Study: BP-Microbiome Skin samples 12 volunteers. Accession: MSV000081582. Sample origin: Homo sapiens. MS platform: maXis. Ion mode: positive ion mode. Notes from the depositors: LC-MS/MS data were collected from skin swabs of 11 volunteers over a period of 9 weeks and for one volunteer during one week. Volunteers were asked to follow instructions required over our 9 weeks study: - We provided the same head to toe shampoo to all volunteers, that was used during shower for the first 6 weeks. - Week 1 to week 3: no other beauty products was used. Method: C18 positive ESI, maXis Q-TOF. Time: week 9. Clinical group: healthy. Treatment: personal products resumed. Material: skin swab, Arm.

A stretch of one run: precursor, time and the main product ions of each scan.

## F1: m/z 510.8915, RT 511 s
mz 367.2622 intens 36 | mz 233.1763 intens 36 | mz 231.1994 intens 24 | mz 185.1342 intens 32 | mz 175.1302 intens 39 | mz 173.1526 intens 99 | mz 117.0898 intens 76 | mz 115.1133 intens 100 | mz 115.0775 intens 26 | mz 112.8675 intens 21

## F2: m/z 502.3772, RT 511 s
mz 485.7072 intens 55 | mz 279.1396 intens 56 | mz 184.8869 intens 54 | mz 153.0942 intens 65 | mz 146.1114 intens 57 | mz 133.0860 intens 64 | mz 118.0937 intens 54 | mz 117.0904 intens 100 | mz 107.9671 intens 57 | mz 101.1001 intens 54

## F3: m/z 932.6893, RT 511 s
mz 771.3735 intens 66 | mz 518.2617 intens 69 | mz 413.2612 intens 70 | mz 360.7576 intens 84 | mz 351.2530 intens 88 | mz 231.1943 intens 78 | mz 206.7665 intens 100 | mz 184.8923 intens 81 | mz 173.1323 intens 73 | mz 115.1088 intens 84

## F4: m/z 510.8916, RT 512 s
mz 425.3141 intens 17 | mz 233.1740 intens 30 | mz 231.1959 intens 29 | mz 214.1548 intens 24 | mz 203.1678 intens 22 | mz 175.1333 intens 36 | mz 173.1544 intens 100 | mz 117.0911 intens 51 | mz 115.1104 intens 52 | mz 101.0971 intens 25

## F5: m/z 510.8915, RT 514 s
mz 347.2817 intens 27 | mz 233.1716 intens 53 | mz 231.1940 intens 35 | mz 214.1593 intens 30 | mz 185.1321 intens 27 | mz 175.1311 intens 28 | mz 174.1573 intens 33 | mz 173.1531 intens 76 | mz 117.0901 intens 100 | mz 115.1108 intens 64

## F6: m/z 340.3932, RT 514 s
mz 340.3945 intens 100 | mz 337.9903 intens 5 | mz 323.3292 intens 5 | mz 298.3033 intens 7 | mz 216.9247 intens 6 | mz 211.7964 intens 6 | mz 202.8915 intens 7 | mz 184.8951 intens 6 | mz 176.0665 intens 6 | mz 175.0050 intens 6

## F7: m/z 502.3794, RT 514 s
mz 500.8377 intens 46 | mz 334.7709 intens 55 | mz 291.2145 intens 48 | mz 233.1724 intens 43 | mz 184.8870 intens 73 | mz 175.1337 intens 100 | mz 174.1592 intens 55 | mz 144.0927 intens 54 | mz 117.0928 intens 66 | mz 115.1153 intens 47

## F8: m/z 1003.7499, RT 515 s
mz 1003.7429 intens 50 | mz 648.1172 intens 39 | mz 523.3748 intens 38 | mz 422.8865 intens 36 | mz 231.1853 intens 53 | mz 191.1578 intens 36 | mz 177.1443 intens 39 | mz 173.1529 intens 100 | mz 137.1134 intens 37 | mz 115.1103 intens 42

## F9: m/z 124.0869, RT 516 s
mz 124.1325 intens 10 | mz 124.0863 intens 100 | mz 124.0506 intens 24 | mz 123.9620 intens 25 | mz 123.0430 intens 16

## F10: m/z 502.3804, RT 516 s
mz 499.3542 intens 58 | mz 497.3656 intens 57 | mz 496.8945 intens 90 | mz 488.3699 intens 58 | mz 243.1485 intens 72 | mz 233.1783 intens 57 | mz 175.1336 intens 70 | mz 173.1572 intens 100 | mz 166.0904 intens 66 | mz 117.0905 intens 96

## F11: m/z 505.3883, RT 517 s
mz 499.3590 intens 67 | mz 497.8789 intens 40 | mz 497.3736 intens 65 | mz 363.2288 intens 40 | mz 354.8200 intens 43 | mz 354.1350 intens 37 | mz 174.1433 intens 38 | mz 133.0873 intens 66 | mz 127.1518 intens 37 | mz 89.0604 intens 100

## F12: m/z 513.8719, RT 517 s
mz 511.3648 intens 46 | mz 466.3762 intens 50 | mz 412.2513 intens 49 | mz 299.2617 intens 54 | mz 272.2049 intens 46 | mz 235.0581 intens 50 | mz 161.0968 intens 50 | mz 123.0452 intens 67 | mz 117.0914 intens 100 | mz 115.1151 intens 55
